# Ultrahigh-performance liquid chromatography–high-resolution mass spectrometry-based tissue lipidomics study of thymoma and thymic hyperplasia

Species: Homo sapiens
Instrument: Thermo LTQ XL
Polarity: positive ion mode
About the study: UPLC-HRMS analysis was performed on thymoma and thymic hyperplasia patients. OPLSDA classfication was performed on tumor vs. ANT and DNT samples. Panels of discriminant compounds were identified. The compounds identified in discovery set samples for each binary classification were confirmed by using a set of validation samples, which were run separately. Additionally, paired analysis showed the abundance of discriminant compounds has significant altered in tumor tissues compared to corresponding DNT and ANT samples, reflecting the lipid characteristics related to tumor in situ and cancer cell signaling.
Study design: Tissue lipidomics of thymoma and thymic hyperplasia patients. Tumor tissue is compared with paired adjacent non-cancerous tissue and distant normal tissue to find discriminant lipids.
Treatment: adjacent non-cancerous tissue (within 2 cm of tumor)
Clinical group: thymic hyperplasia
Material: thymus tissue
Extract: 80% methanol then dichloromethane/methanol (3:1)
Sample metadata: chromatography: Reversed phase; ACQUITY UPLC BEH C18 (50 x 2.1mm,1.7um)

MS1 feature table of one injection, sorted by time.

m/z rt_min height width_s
257.110 3.91 1.7e3 19
845.889 3.91 1.6e3 14
178.123 3.91 1.5e3 26
338.334 3.92 5.3e3 12
200.092 3.92 3.7e3 10
144.138 3.92 2.7e3 8
302.306 3.92 2.2e3 80
482.367 3.92 1.9e3 27
548.407 3.92 1.9e3 38
270.316 3.92 1.8e3 15
188.128 3.92 1.5e3 10
300.202 3.94 3.1e3 25
429.444 3.94 2.1e3 11
362.151 3.94 1.9e3 10
399.394 3.94 1.4e3 4
198.226 3.98 6.5e3 23
800.365 3.98 2.7e3 10
127.123 3.98 1.9e3 35
229.199 3.98 1.7e3 75
474.397 3.98 1.6e3 9
161.108 4.00 2.6e3 53
436.349 4.00 2.4e3 7
768.690 4.00 1.6e3 14
364.342 4.00 1.5e3 9
966.153 4.02 2.5e3 8
115.086 4.02 2.3e3 29
112.095 4.02 2.1e3 32
398.987 4.02 2.0e3 15
429.360 4.02 1.9e3 17
592.435 4.02 1.6e3 11
429.343 4.02 1.5e3 19
166.086 4.03 4.2e3 21
429.434 4.03 3.7e3 22
156.150 4.03 2.9e3 100
526.394 4.03 2.2e3 26
438.347 4.03 2.0e3 17
124.087 4.03 1.9e3 27
432.237 4.03 1.8e3 35
384.390 4.03 1.8e3 15
378.989 4.03 1.7e3 10
890.584 4.03 1.6e3 11
241.541 4.03 1.5e3 7
175.089 4.03 1.5e3 9
238.051 4.03 1.5e3 14
429.386 4.05 3.9e3 8
428.391 4.05 3.5e3 69
137.071 4.05 2.6e3 15
425.373 4.05 2.4e3 51
393.290 4.05 2.2e3 40
504.380 4.05 2.2e3 29
117.146 4.05 1.8e3 7
401.410 4.07 4.1e3 39
860.562 4.07 2.3e3 23
146.081 4.07 2.3e3 125
370.295 4.07 2.1e3 91
875.915 4.07 1.6e3 8
160.097 4.07 1.5e3 5
161.071 4.09 4.1e3 82
242.176 4.09 2.9e3 9
130.122 4.09 2.9e3 49
846.223 4.09 2.9e3 20
431.418 4.09 2.1e3 15
357.356 4.09 1.7e3 13
570.420 4.09 1.5e3 8
128.082 4.09 1.5e3 21
416.392 4.09 1.5e3 8
384.401 4.11 2.6e3 13
334.112 4.11 2.3e3 65
139.058 4.11 2.1e3 70
152.947 4.11 1.8e3 25
429.366 4.12 2.6e3 29
966.137 4.12 2.5e3 23
336.311 4.12 2.0e3 33
124.058 4.12 1.8e3 32
341.998 4.12 1.8e3 8
373.343 4.12 1.6e3 8
498.462 4.12 1.6e3 17
214.181 4.12 1.5e3 10
198.228 4.14 7.0e3 17
875.574 4.14 3.4e3 5
430.424 4.14 3.0e3 41
801.864 4.14 1.8e3 15
301.126 4.14 1.8e3 24
432.279 4.14 1.7e3 10
453.387 4.16 3.0e3 93
240.181 4.16 2.6e3 45
861.234 4.16 2.1e3 15
198.230 4.18 6.5e3 8
298.347 4.18 2.0e3 66
816.873 4.18 1.7e3 9
371.315 4.18 1.6e3 46
362.327 4.18 1.6e3 10
831.885 4.18 1.5e3 10
273.494 4.20 2.6e3 37
380.316 4.20 2.5e3 17
384.311 4.20 2.4e3 44
243.989 4.20 1.9e3 10
172.097 4.20 1.7e3 10
315.475 4.20 1.5e3 7
328.285 4.20 1.5e3 11
429.445 4.21 2.0e3 21
150.112 4.21 1.6e3 27
225.197 4.21 1.4e3 24
200.094 4.23 4.8e3 11
384.383 4.23 3.2e3 13
339.336 4.23 2.6e3 31
429.446 4.23 2.5e3 66
136.061 4.23 2.2e3 11
238.051 4.23 1.9e3 8
919.599 4.23 1.4e3 9
429.433 4.25 4.5e3 35
312.362 4.25 2.5e3 69
966.154 4.25 2.3e3 8
296.259 4.25 2.1e3 45
846.559 4.25 1.6e3 7
338.328 4.27 5.6e3 24
430.419 4.27 3.1e3 27
860.896 4.27 2.1e3 8
114.110 4.27 1.9e3 27
147.055 4.27 1.9e3 47
384.304 4.27 1.7e3 12
429.354 4.27 1.5e3 12
210.197 4.29 2.2e3 80
486.470 4.29 2.1e3 62
354.336 4.29 1.9e3 36
429.342 4.29 1.7e3 14
460.355 4.29 1.7e3 8
251.960 4.29 1.5e3 33
684.200 4.29 1.5e3 9
398.987 4.31 1.9e3 12
338.348 4.31 1.5e3 15
127.123 4.31 1.4e3 11
767.685 4.32 3.3e3 46
216.160 4.32 1.7e3 11
103.094 4.32 1.5e3 13
428.395 4.34 3.0e3 14
457.444 4.34 2.0e3 20
178.123 4.34 1.5e3 8
137.107 4.34 1.5e3 5
325.221 4.34 1.4e3 11
198.225 4.36 6.7e3 9
338.333 4.36 4.8e3 20
429.359 4.36 2.5e3 11
159.149 4.36 2.1e3 63
144.081 4.36 1.8e3 15
198.146 4.36 1.6e3 22
305.303 4.38 5.3e3 39
384.370 4.38 4.7e3 15
430.395 4.38 3.5e3 26
369.428 4.40 1.6e3 15
198.227 4.41 6.9e3 12
800.374 4.41 2.8e3 36
393.290 4.41 2.3e3 66
498.462 4.41 1.6e3 35
386.360 4.41 1.5e3 7
288.254 4.41 1.5e3 9
200.096 4.43 5.0e3 14
504.381 4.43 2.3e3 7
444.398 4.43 2.0e3 30
185.173 4.43 1.6e3 12
241.536 4.43 1.5e3 26
464.372 4.45 2.9e3 69
124.087 4.45 2.3e3 18
179.064 4.45 1.9e3 33
384.414 4.45 1.7e3 10
429.343 4.45 1.6e3 10
429.367 4.47 3.8e3 28
186.149 4.47 2.7e3 17
384.311 4.47 2.3e3 30
471.451 4.47 2.0e3 47
816.882 4.47 1.6e3 9
258.170 4.47 1.5e3 11
429.384 4.49 5.9e3 15
429.428 4.49 4.6e3 22
384.401 4.49 3.0e3 47
471.414 4.49 2.9e3 61
387.357 4.49 2.0e3 30
339.323 4.49 1.8e3 14
482.368 4.49 1.4e3 14
384.382 4.50 3.5e3 38
384.316 4.50 2.8e3 41
156.139 4.50 2.2e3 49
128.070 4.50 2.2e3 105
846.226 4.50 2.2e3 11
618.326 4.50 2.0e3 45
432.414 4.50 2.0e3 97
272.259 4.50 1.6e3 28
137.071 4.50 1.5e3 10
100.075 4.52 4.3e3 5
434.322 4.52 3.4e3 70
428.384 4.52 2.4e3 22
494.430 4.52 2.4e3 35
339.329 4.52 2.0e3 21
768.689 4.52 1.8e3 22
432.237 4.52 1.8e3 52
200.097 4.54 4.6e3 11
338.334 4.54 4.2e3 15
196.154 4.54 2.8e3 24
476.305 4.54 2.0e3 30
136.062 4.54 1.8e3 29
334.908 4.54 1.8e3 45
344.228 4.54 1.8e3 35
846.555 4.54 1.4e3 10
105.069 4.56 1.9e3 46
200.100 4.56 1.7e3 8
355.369 4.58 3.2e3 29
431.419 4.58 2.7e3 32
459.442 4.58 1.7e3 12
310.311 4.58 1.7e3 41
429.452 4.59 2.6e3 42
384.388 4.59 2.4e3 24
188.128 4.59 1.5e3 30
159.113 4.59 1.4e3 22
408.335 4.59 1.4e3 23
385.343 4.61 3.7e3 25
190.106 4.61 2.0e3 36
171.070 4.61 1.6e3 9
127.123 4.61 1.6e3 19
225.196 4.61 1.4e3 10
301.126 4.63 1.7e3 25
368.425 4.65 7.2e3 72
384.371 4.65 4.1e3 37
676.678 4.65 2.8e3 89
966.126 4.65 2.5e3 20
144.065 4.65 2.0e3 45
906.946 4.65 1.7e3 8
142.050 4.65 1.6e3 29
315.473 4.65 1.4e3 20
213.019 4.65 1.4e3 14
198.220 4.67 6.3e3 5
416.373 4.67 3.0e3 33
432.278 4.67 1.5e3 19
383.335 4.69 3.8e3 51
429.343 4.69 2.0e3 10
274.257 4.69 1.4e3 12
413.381 4.70 2.9e3 27
273.494 4.70 2.8e3 26
197.128 4.70 1.9e3 8
391.274 4.70 1.5e3 12
185.165 4.72 4.1e3 56
298.347 4.72 2.2e3 39
455.420 4.72 2.0e3 99
237.088 4.72 2.0e3 6
144.139 4.72 1.7e3 12
548.909 4.72 1.5e3 9
388.253 4.74 2.6e3 21
386.360 4.74 2.4e3 21
160.181 4.74 1.9e3 29
198.143 4.74 1.7e3 36
384.390 4.74 1.6e3 8
319.304 4.74 1.5e3 14
237.097 4.74 1.5e3 13
476.306 4.74 1.4e3 33
357.356 4.74 1.4e3 7
177.030 4.74 1.4e3 11
212.149 4.76 4.0e3 41
384.318 4.76 3.5e3 12
322.238 4.76 2.2e3 23
271.227 4.76 1.8e3 8
101.071 4.76 1.8e3 14
237.112 4.78 4.2e3 28
430.399 4.78 2.2e3 10
336.311 4.78 1.5e3 16
112.095 4.79 2.0e3 28
257.109 4.79 1.9e3 10
112.075 4.79 1.8e3 10
384.374 4.81 4.3e3 14
398.987 4.81 1.7e3 12
151.097 4.83 2.5e3 5
861.235 4.83 2.1e3 12
258.170 4.83 1.7e3 7
124.087 4.83 1.6e3 26
444.423 4.83 1.5e3 33
429.378 4.85 5.4e3 16
684.202 4.85 2.1e3 40
921.959 4.85 1.9e3 17
158.097 4.85 1.8e3 34
680.481 4.85 1.5e3 24
460.272 4.87 2.1e3 8
326.378 4.87 1.7e3 32
860.563 4.87 1.6e3 14
965.646 4.89 2.1e3 36
526.394 4.89 2.0e3 42
385.361 4.90 3.0e3 21
429.359 4.90 2.8e3 16
800.362 4.90 2.4e3 17
338.322 4.92 3.6e3 65
180.081 4.92 3.5e3 77
339.336 4.92 2.8e3 44
892.272 4.92 1.9e3 24
425.373 4.92 1.8e3 12
102.133 4.92 1.7e3 5
139.086 4.92 1.5e3 11
890.584 4.92 1.4e3 9
516.424 4.94 4.1e3 72
936.297 4.94 2.0e3 31
295.004 4.94 1.9e3 14
142.086 4.94 1.4e3 11
172.097 4.96 1.5e3 25
429.361 4.98 3.6e3 9
200.089 4.98 2.9e3 12
966.064 4.98 2.4e3 15
487.039 4.98 2.1e3 95
388.253 4.98 1.9e3 48
457.444 4.98 1.8e3 10
251.960 4.98 1.6e3 10
127.086 4.99 2.2e3 11
950.972 4.99 2.1e3 26
136.061 4.99 1.9e3 20
239.148 4.99 1.7e3 9
258.171 4.99 1.6e3 23
816.544 4.99 1.6e3 5
198.227 5.01 6.6e3 11
429.424 5.01 5.2e3 5
384.363 5.01 5.1e3 5
384.367 5.01 4.0e3 11
156.138 5.01 2.1e3 34
339.331 5.01 2.0e3 21
144.138 5.01 1.7e3 13
285.015 5.01 1.7e3 25
198.308 5.01 1.6e3 10
472.445 5.01 1.6e3 15
225.197 5.01 1.5e3 13
398.987 5.03 1.4e3 11
385.340 5.05 4.7e3 16
152.071 5.05 4.5e3 32
384.316 5.05 2.3e3 24
283.284 5.05 2.2e3 7
877.596 5.05 2.1e3 46
200.098 5.05 2.0e3 12
935.959 5.05 1.6e3 14
188.128 5.05 1.6e3 14
919.606 5.05 1.5e3 12
179.064 5.05 1.5e3 20
385.342 5.07 3.0e3 13
384.401 5.07 2.8e3 21
907.282 5.07 2.0e3 18
369.428 5.07 1.9e3 49
274.258 5.07 1.8e3 28
618.285 5.07 1.6e3 16
163.133 5.07 1.5e3 15
213.018 5.07 1.4e3 17
198.223 5.09 6.4e3 9
488.393 5.09 3.3e3 77
110.008 5.09 2.1e3 20
504.381 5.09 2.0e3 10
432.279 5.09 1.9e3 37
198.305 5.09 1.4e3 13
429.367 5.10 3.5e3 27
352.321 5.10 2.4e3 93
429.239 5.10 1.9e3 18
158.117 5.12 4.0e3 4
904.923 5.12 1.5e3 15
426.321 5.12 1.4e3 13
419.315 5.14 1.8e3 8
257.110 5.14 1.5e3 9
384.332 5.16 4.2e3 9
144.065 5.16 2.0e3 18
132.113 5.16 1.7e3 21
906.952 5.18 1.7e3 9
230.248 5.18 1.5e3 12
137.107 5.18 1.5e3 22
198.224 5.20 6.9e3 8
338.332 5.20 6.4e3 13
156.150 5.20 3.1e3 50
921.622 5.20 3.0e3 36
384.383 5.20 2.2e3 10
432.238 5.20 2.2e3 23
429.448 5.20 2.1e3 8
298.347 5.20 1.6e3 34
362.326 5.21 2.1e3 36
128.107 5.21 1.9e3 49
139.086 5.21 1.6e3 8
315.446 5.21 1.6e3 14
340.348 5.21 1.5e3 8
675.675 5.23 6.0e3 61
221.060 5.23 4.5e3 72
241.514 5.23 1.6e3 16
184.181 5.25 6.7e3 44
160.133 5.25 2.3e3 56
158.097 5.25 1.7e3 8
526.395 5.25 1.6e3 10
239.148 5.25 1.5e3 9
429.341 5.25 1.4e3 16
684.202 5.25 1.4e3 14
800.365 5.27 2.9e3 18
846.222 5.27 2.1e3 12
137.071 5.27 2.0e3 40
124.087 5.27 1.8e3 19
429.433 5.29 4.4e3 13
384.371 5.29 4.2e3 14
385.340 5.29 3.3e3 36
430.399 5.29 2.1e3 12
296.259 5.29 1.8e3 21
338.348 5.29 1.4e3 11
429.366 5.30 2.6e3 5
921.956 5.32 2.7e3 18
892.605 5.32 1.6e3 11
370.295 5.34 2.9e3 13
225.197 5.34 1.6e3 9
